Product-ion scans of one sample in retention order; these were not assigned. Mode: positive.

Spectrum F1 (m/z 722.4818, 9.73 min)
strong (>30%): 599.5042
medium (5-30%): 123.1167 148.9975 183.0411 263.2373 337.2746 573.4890 595.4711 596.4735 597.4860 600.5067 722.4808
weak (<5%): 95.0858 574.4905

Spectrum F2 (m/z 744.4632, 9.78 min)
strong (>30%): 148.9973 599.5059 621.4865
medium (5-30%): 167.0072 263.2380 467.2559 600.5064 601.5150 622.4896 744.4650
weak (<5%): 639.4958

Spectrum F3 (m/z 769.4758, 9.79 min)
strong (>30%): 769.4763
medium (5-30%): 325.2117 467.2541 489.2365
weak (<5%): 124.9379 170.9808 195.0027 211.0113 326.2161 433.2112 468.2579 490.2373 767.4687

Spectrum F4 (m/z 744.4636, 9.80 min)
strong (>30%): 148.9973 599.5030 621.4861
medium (5-30%): 167.0078 263.2356 467.2534 600.5067 601.5172 622.4889 639.4974 744.4656

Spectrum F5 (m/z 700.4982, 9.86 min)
strong (>30%): 573.4888 574.4915
medium (5-30%): 95.0864 135.1171 183.0420 239.2367 261.2221 313.2745 335.2593 575.4987 599.5020 600.5142
weak (<5%): 155.0099

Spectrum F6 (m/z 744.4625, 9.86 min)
strong (>30%): 148.9975 599.5029 621.4863 622.4894
medium (5-30%): 167.0080 263.2388 467.2531 600.5074 601.5209 639.4953 744.4655
weak (<5%): 602.5209 623.4883

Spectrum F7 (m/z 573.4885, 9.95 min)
strong (>30%): 573.4940
medium (5-30%): 95.0851 109.1025 121.1018 123.1156 135.1153 147.1145 239.2377 263.2389
weak (<5%): 93.0712

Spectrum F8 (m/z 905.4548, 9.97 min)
strong (>30%): 769.4756 770.4800
medium (5-30%): 597.4805 629.2311 738.5089 771.4727
weak (<5%): 902.6498 903.5667

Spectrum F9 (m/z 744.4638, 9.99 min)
strong (>30%): 148.9970 599.5045 621.4856
medium (5-30%): 167.0081 263.2368 465.2363 467.2541 487.2183 600.5074 601.5178 602.5219 622.4888 639.4986 744.4642

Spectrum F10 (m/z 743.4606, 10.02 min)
strong (>30%): 148.9975 599.5043 621.4869 743.4603
medium (5-30%): 167.0080 263.2367 301.2119 465.2377 467.2529 487.2192 600.5060 601.5195 602.5222 622.4909

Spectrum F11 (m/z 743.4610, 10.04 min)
strong (>30%): 148.9976 599.5044 621.4863 743.4594
medium (5-30%): 263.2364 301.2121 465.2371 467.2523 487.2188 573.4891 600.5067 601.5194 602.5226 622.4873

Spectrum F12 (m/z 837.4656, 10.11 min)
strong (>30%): 575.5043 576.5056 769.4774 770.4760
medium (5-30%): 239.2356 325.2126 489.2325 577.5118 771.4816

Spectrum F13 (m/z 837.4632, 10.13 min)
strong (>30%): 575.5038 769.4752 770.4784
medium (5-30%): 325.2135 489.2396 576.5046 577.5159 767.4605 771.4821
weak (<5%): 313.2779

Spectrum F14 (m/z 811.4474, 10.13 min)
strong (>30%): 743.4570 744.4641
medium (5-30%): 487.2303 573.4894 669.5411 670.5498 745.4681

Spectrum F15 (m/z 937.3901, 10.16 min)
strong (>30%): 769.4754 770.4794
medium (5-30%): 621.4855 743.4635 744.4661 771.4758 804.5447 805.5682 879.4941

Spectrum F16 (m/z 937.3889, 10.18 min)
strong (>30%): 769.4749 770.4796
medium (5-30%): 739.4273 743.4614 744.4630 771.4864 804.5578 805.5659
weak (<5%): 879.4960

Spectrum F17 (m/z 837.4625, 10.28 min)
strong (>30%): 769.4775 770.4809
medium (5-30%): 325.2133 575.4995 576.5082 771.4732
weak (<5%): 467.2499 489.2376 769.5660

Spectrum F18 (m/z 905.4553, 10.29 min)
strong (>30%): 769.4748 770.4772
medium (5-30%): 305.9776 325.2118 489.2321 743.4675 771.4743
weak (<5%): 467.2641 905.4688

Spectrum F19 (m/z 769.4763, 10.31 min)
strong (>30%): 769.4756
medium (5-30%): 195.0018 325.2125 467.2523 489.2370
weak (<5%): 170.9788 326.2148 433.2069 468.2574 469.2637 490.2386 595.4719 627.5354 767.4659

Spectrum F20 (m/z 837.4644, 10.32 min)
strong (>30%): 769.4755 770.4774
medium (5-30%): 489.2356 575.5074 576.5092 771.4867
weak (<5%): 325.2121 467.2504 778.5361

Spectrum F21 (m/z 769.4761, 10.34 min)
strong (>30%): 769.4764
medium (5-30%): 195.0025 325.2115 467.2545 489.2343
weak (<5%): 170.9795 326.2133 433.2111 468.2590 490.2380 491.2442 573.4895 595.4696 767.4728

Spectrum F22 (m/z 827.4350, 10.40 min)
strong (>30%): 769.4764 770.4741
medium (5-30%): 771.4866 827.4320
weak (<5%): 101.0708 760.4969 761.4894

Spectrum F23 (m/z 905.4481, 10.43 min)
strong (>30%): 769.4783 770.4805
medium (5-30%): 305.9821 743.4589 771.4771
weak (<5%): 467.2512 489.2379

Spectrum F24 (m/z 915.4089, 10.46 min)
strong (>30%): 148.9977 745.4731 747.4954 748.4965
medium (5-30%): 467.2512 599.5050 621.4857 622.4930 743.4609 744.4637 746.4777 749.4916 769.4706 770.4733

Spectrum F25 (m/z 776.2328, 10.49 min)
strong (>30%): 146.9817 184.0738 223.0661 299.0607 355.0721 359.0306 573.4846 595.4728 719.4556 772.4880
medium (5-30%): 356.0696 596.4756 720.4700 773.4892

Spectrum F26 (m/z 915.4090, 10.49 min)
strong (>30%): 148.9987 621.4857 743.4586 745.4695 747.4925 748.4962
medium (5-30%): 599.5026 600.5056 622.4829 744.4644 746.4804 749.4908 769.4724 770.4775

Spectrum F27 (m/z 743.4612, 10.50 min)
strong (>30%): 148.9966 599.5029 621.4865 743.4597
medium (5-30%): 167.0083 170.9793 301.2109 323.1982 465.2364 467.2543 487.2202 600.5092 622.4888 639.4939

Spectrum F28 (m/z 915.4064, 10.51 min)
strong (>30%): 148.9972 621.4846 745.4725 747.4934 748.4971
medium (5-30%): 599.5050 600.5079 622.4902 743.4598 744.4645 746.4759 749.5098 769.4814 770.4839

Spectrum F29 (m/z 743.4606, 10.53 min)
strong (>30%): 148.9971 599.5044 621.4850 743.4589
medium (5-30%): 167.0075 170.9797 263.2357 301.2106 465.2359 467.2538 487.2170 489.2382 600.5053 622.4883

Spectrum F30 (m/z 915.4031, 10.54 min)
strong (>30%): 621.4863 745.4736 747.4938 748.4957
medium (5-30%): 148.9982 467.2522 599.5014 622.4855 743.4623 744.4673 746.4789 749.4949 769.4794 770.4868

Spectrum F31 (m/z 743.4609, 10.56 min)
strong (>30%): 148.9972 599.5040 621.4859 743.4605
medium (5-30%): 167.0072 170.9802 301.2119 443.2540 465.2380 467.2523 487.2182 489.2343 600.5079 622.4904

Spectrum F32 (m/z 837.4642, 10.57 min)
strong (>30%): 769.4752 770.4777
medium (5-30%): 489.2363 575.5062 771.4798

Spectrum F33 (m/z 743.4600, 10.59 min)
strong (>30%): 148.9975 599.5021 621.4858 743.4612
medium (5-30%): 170.9783 263.2374 301.2131 443.2563 465.2380 467.2506 487.2191 489.2368 600.5062 622.4877

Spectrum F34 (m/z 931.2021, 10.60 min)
strong (>30%): 931.2037
medium (5-30%): 743.4678 745.4739 769.4734
weak (<5%): 929.6958

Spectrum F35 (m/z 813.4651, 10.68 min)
strong (>30%): 743.4602 744.4639 745.4725 746.4782
medium (5-30%): 301.2121 466.2401 467.2578 669.5386 747.4849
weak (<5%): 465.2398 670.5469 809.5483

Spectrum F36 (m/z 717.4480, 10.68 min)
strong (>30%): 148.9969 573.4896 595.4686 717.4424
medium (5-30%): 239.2365 461.2053 465.2402 574.4959 575.5050 576.5048 596.4728 597.4874 599.5052 613.4755

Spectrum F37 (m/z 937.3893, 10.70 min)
strong (>30%): 769.4746 770.4753
medium (5-30%): 743.4599 745.4825 771.4794
weak (<5%): 467.2508

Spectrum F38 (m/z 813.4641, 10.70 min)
strong (>30%): 743.4583 744.4640 745.4772 746.4796
medium (5-30%): 170.9797 465.2400 669.5481 747.4787
weak (<5%): 602.4938 670.5594

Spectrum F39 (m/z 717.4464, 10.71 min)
strong (>30%): 148.9967 573.4913 595.4682 717.4425
medium (5-30%): 167.0107 443.2516 461.2069 465.2386 574.4946 575.5029 576.5070 596.4744 597.4818 613.4782

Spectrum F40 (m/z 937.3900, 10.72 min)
strong (>30%): 769.4753 770.4832
medium (5-30%): 325.2136 743.4642 745.4787 746.4782 771.4846

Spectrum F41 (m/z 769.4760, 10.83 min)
strong (>30%): 769.4765
medium (5-30%): 325.2106 467.2538 489.2361
weak (<5%): 170.9785 195.0036 211.0095 326.2145 433.2089 468.2583 469.2600 490.2384 767.4683

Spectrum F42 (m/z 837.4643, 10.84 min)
strong (>30%): 769.4775 770.4802
medium (5-30%): 489.2389 771.4836
weak (<5%): 325.2108 772.4870

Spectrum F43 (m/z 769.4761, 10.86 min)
strong (>30%): 769.4755
medium (5-30%): 325.2130 467.2531 489.2347
weak (<5%): 170.9787 195.0018 326.2158 433.2107 468.2543 490.2392 491.2404 767.4641

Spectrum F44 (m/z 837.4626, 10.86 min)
strong (>30%): 769.4764 770.4776
medium (5-30%): 325.2111 489.2325 771.4819

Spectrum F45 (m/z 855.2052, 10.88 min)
strong (>30%): 855.2076
medium (5-30%): 283.0188
weak (<5%): 223.0665 281.0487 299.0565 355.0637 356.0693 357.0744 358.0721 359.0320 739.4242 743.4571 769.4717 853.5822

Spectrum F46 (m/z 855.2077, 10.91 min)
strong (>30%): 855.2065
weak (<5%): 223.0679 285.0124 299.0665 300.0659 301.0605 355.0706 356.0713 357.0714 359.0311 371.1016 430.0880 769.4733 853.5727

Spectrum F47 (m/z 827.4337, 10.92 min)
strong (>30%): 769.4745 770.4775
medium (5-30%): 170.9807 325.2154 771.4885 825.5625 827.4382
weak (<5%): 467.2520

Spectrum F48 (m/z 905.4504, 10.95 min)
strong (>30%): 769.4760 770.4789
medium (5-30%): 743.4568 771.4825 837.4647 901.5992 902.1044 902.6024

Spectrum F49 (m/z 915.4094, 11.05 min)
strong (>30%): 148.9977 621.4835 743.4613 744.4603 745.4777 746.4852 747.4939 748.4971
medium (5-30%): 465.2339 599.5088 622.4972 749.5089 769.4810 770.4861

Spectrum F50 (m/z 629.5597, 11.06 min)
strong (>30%): 629.5603
medium (5-30%): 585.5355

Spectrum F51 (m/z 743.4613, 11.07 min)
strong (>30%): 148.9971 599.5065 621.4862 743.4617
medium (5-30%): 167.0070 170.9784 301.2108 443.2567 465.2363 467.2541 487.2193 489.2371 600.5107 622.4904

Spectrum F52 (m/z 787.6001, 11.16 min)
strong (>30%): 187.0369 787.5995
medium (5-30%): 184.0730 188.0387 599.5125 600.5048 623.5452 624.5485 718.6306 739.4266 740.4359 784.1982 785.1566 785.4443

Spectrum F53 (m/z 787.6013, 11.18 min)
strong (>30%): 187.0369 787.5997
medium (5-30%): 184.0707 188.0381 205.0475 599.4968 623.5527 718.6419 719.6417 739.4291

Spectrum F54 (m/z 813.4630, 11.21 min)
strong (>30%): 743.4601 744.4659 745.4743 746.4764
medium (5-30%): 301.2162 323.1919 465.2437 747.4808
weak (<5%): 467.2531 489.2350

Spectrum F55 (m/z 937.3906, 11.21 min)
strong (>30%): 769.4748 770.4786
medium (5-30%): 489.2352 743.4575 744.4708 745.4629 746.4767 771.4792
weak (<5%): 767.4727

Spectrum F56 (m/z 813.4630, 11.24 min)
strong (>30%): 743.4625 744.4639 745.4750
medium (5-30%): 170.9791 465.2428 746.4801 747.4827 748.4807
weak (<5%): 301.2141 487.2257 811.4937

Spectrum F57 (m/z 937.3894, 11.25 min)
strong (>30%): 769.4789 770.4800
medium (5-30%): 226.9539 325.2121 489.2351 743.4600 744.4615 745.4747 771.4896
weak (<5%): 746.4768

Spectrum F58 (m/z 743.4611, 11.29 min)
strong (>30%): 148.9976 621.4879 743.4599
medium (5-30%): 170.9802 301.2117 323.1961 443.2536 465.2381 467.2544 487.2208 489.2368 599.5034 600.5120 622.4891

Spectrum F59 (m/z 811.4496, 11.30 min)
strong (>30%): 743.4625 744.4662 745.4778 746.4790
medium (5-30%): 747.4775 809.5541
weak (<5%): 488.2277

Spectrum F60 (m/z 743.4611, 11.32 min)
strong (>30%): 148.9972 621.4867 743.4607
medium (5-30%): 167.0073 170.9802 301.2101 323.1981 443.2538 465.2370 467.2514 487.2216 489.2343 599.5040 622.4902

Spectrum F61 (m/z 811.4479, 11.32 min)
strong (>30%): 743.4621 744.4642 745.4756
medium (5-30%): 465.2400 487.2151 489.2386 746.4898 747.4792 809.5530
weak (<5%): 170.9788

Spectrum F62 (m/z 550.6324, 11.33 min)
strong (>30%): 550.6290

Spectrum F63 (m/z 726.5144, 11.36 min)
strong (>30%): 148.9972 575.5047 597.4861 598.4887 599.5023 723.4924 724.4953
medium (5-30%): 95.0848 263.2365 337.2706 443.2480 467.2549 576.5037 600.5052

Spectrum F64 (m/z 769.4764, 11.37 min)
strong (>30%): 769.4762
medium (5-30%): 170.9795 325.2114 467.2534 489.2348
weak (<5%): 195.0052 326.2170 327.2223 465.2390 468.2548 487.2195 490.2373 491.2430 767.4614

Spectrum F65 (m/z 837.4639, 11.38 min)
strong (>30%): 769.4761 770.4794
medium (5-30%): 226.9520 489.2328 768.4604 771.4858
weak (<5%): 325.2135 772.4783

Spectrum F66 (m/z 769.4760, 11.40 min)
strong (>30%): 769.4759
medium (5-30%): 170.9796 325.2135 467.2544 489.2359
weak (<5%): 195.0015 211.0131 327.2234 465.2363 468.2574 487.2176 490.2387 491.2488 767.4645

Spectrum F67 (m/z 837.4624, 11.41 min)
strong (>30%): 769.4773 770.4805
medium (5-30%): 325.2108 467.2577 489.2404 771.4880
weak (<5%): 767.4610

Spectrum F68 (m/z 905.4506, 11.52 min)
strong (>30%): 769.4747 770.4795
medium (5-30%): 226.9539 489.2382 743.4694 745.4761 767.4545 771.4868 772.4821 835.6490 836.6481 837.4901 902.6050

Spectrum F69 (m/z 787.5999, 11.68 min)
strong (>30%): 187.0367 787.6002
medium (5-30%): 124.0875 184.0740 188.0397 205.0444 226.9528 623.5451 739.4276 784.1818
weak (<5%): 785.1624 785.5648

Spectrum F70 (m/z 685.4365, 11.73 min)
strong (>30%): 685.4357

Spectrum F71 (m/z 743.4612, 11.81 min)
strong (>30%): 743.4621
medium (5-30%): 148.9971 170.9798 299.1986 301.2129 325.2131 463.2249 465.2393 467.2560 487.2213 489.2348 599.5038 621.4855
weak (<5%): 443.2531

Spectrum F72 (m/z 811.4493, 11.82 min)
strong (>30%): 743.4581 744.4675 745.4759
medium (5-30%): 489.2360 689.5126 746.4816
weak (<5%): 467.2543

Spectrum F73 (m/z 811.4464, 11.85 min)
strong (>30%): 743.4617 744.4652 745.4736
medium (5-30%): 746.4759
weak (<5%): 465.2348 689.5140

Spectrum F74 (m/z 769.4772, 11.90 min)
strong (>30%): 769.4777
medium (5-30%): 170.9798 325.2129 467.2536 489.2348
weak (<5%): 148.9973 226.9477 465.2405 468.2592 487.2153 490.2412 625.5294 647.5022 767.4633

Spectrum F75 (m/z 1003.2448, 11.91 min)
strong (>30%): 1003.2437
medium (5-30%): 299.0634 355.0662 359.0269 372.1017 743.4603 745.4836 769.4774
weak (<5%): 226.9510 357.0678 373.0885 744.4612 795.4896

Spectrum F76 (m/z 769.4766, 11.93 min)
strong (>30%): 769.4758
medium (5-30%): 325.2115 467.2563 489.2340
weak (<5%): 148.9995 170.9810 226.9506 326.2121 468.2603 469.2637 487.2144 490.2344 647.5017 767.4613

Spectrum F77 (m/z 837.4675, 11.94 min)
strong (>30%): 769.4783 770.4821
medium (5-30%): 170.9783 226.9538 325.2116 489.2337 767.4551 771.4815 772.5012

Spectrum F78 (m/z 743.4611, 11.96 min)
strong (>30%): 743.4589
medium (5-30%): 148.9969 170.9794 299.1970 301.2122 325.2112 443.2553 465.2348 467.2542 489.2340 599.5059 621.4866
weak (<5%): 466.2362 487.2147

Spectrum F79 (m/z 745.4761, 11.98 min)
strong (>30%): 743.4614 745.4766
medium (5-30%): 148.9968 170.9793 299.1984 301.2116 325.2118 465.2342 467.2544 489.2380 599.5031 621.4860 622.4882
weak (<5%): 443.2542

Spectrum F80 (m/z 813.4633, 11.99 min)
strong (>30%): 743.4628 744.4647 745.4766 746.4786
medium (5-30%): 301.2105 467.2519 489.2439 747.4874
weak (<5%): 689.5162

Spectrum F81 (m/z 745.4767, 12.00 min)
strong (>30%): 743.4620 745.4757
medium (5-30%): 148.9976 170.9799 299.1967 301.2126 325.2124 443.2543 465.2372 467.2543 489.2361 621.4847
weak (<5%): 490.2390 599.5063

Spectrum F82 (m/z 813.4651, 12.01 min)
strong (>30%): 743.4599 745.4763 746.4799
medium (5-30%): 301.2126 489.2385 689.5146 744.4643 747.4802
weak (<5%): 148.9975 325.2125

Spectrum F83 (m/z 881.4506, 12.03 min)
strong (>30%): 743.4581 745.4753 746.4789
medium (5-30%): 489.2303 744.4645 747.4882
weak (<5%): 757.4698 813.4606

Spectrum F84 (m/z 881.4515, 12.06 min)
strong (>30%): 743.4617 745.4730 746.4791
medium (5-30%): 467.2571 744.4665 747.4780
weak (<5%): 745.5751 748.4952

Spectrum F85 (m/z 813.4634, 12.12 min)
strong (>30%): 745.4778 746.4790
medium (5-30%): 743.4611 744.4688 747.4832
weak (<5%): 467.2500 489.2323

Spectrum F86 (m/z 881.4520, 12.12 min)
strong (>30%): 745.4772 746.4777
medium (5-30%): 743.4609 744.4631 747.4783

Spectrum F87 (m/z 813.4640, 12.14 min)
strong (>30%): 745.4783 746.4783
medium (5-30%): 743.4603 744.4600 747.4833

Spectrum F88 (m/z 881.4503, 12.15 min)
strong (>30%): 745.4754 746.4811
medium (5-30%): 743.4628 744.4672 747.4882 813.4581
weak (<5%): 489.2339

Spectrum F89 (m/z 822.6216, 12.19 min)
strong (>30%): 222.0588 822.6181
medium (5-30%): 81.0707 95.0856 107.0872 121.1031 137.1314 149.1334 206.0651 464.2960 600.4247 757.4729 804.6179 805.6086

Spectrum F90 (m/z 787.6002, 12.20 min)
strong (>30%): 187.0367 719.4585 787.6041
medium (5-30%): 188.0389 205.0500 623.5541 720.4649 721.4755 784.4902 785.1635
weak (<5%): 731.4678 739.4139 785.5860

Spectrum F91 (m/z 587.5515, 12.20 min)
strong (>30%): 587.5501
medium (5-30%): 585.5288
weak (<5%): 195.9746

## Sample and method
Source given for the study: food metagenome
Mass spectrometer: maXis
Sample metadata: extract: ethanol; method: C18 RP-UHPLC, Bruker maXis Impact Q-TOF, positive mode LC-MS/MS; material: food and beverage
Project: Global Foodomics dataset 3500
Tags: food
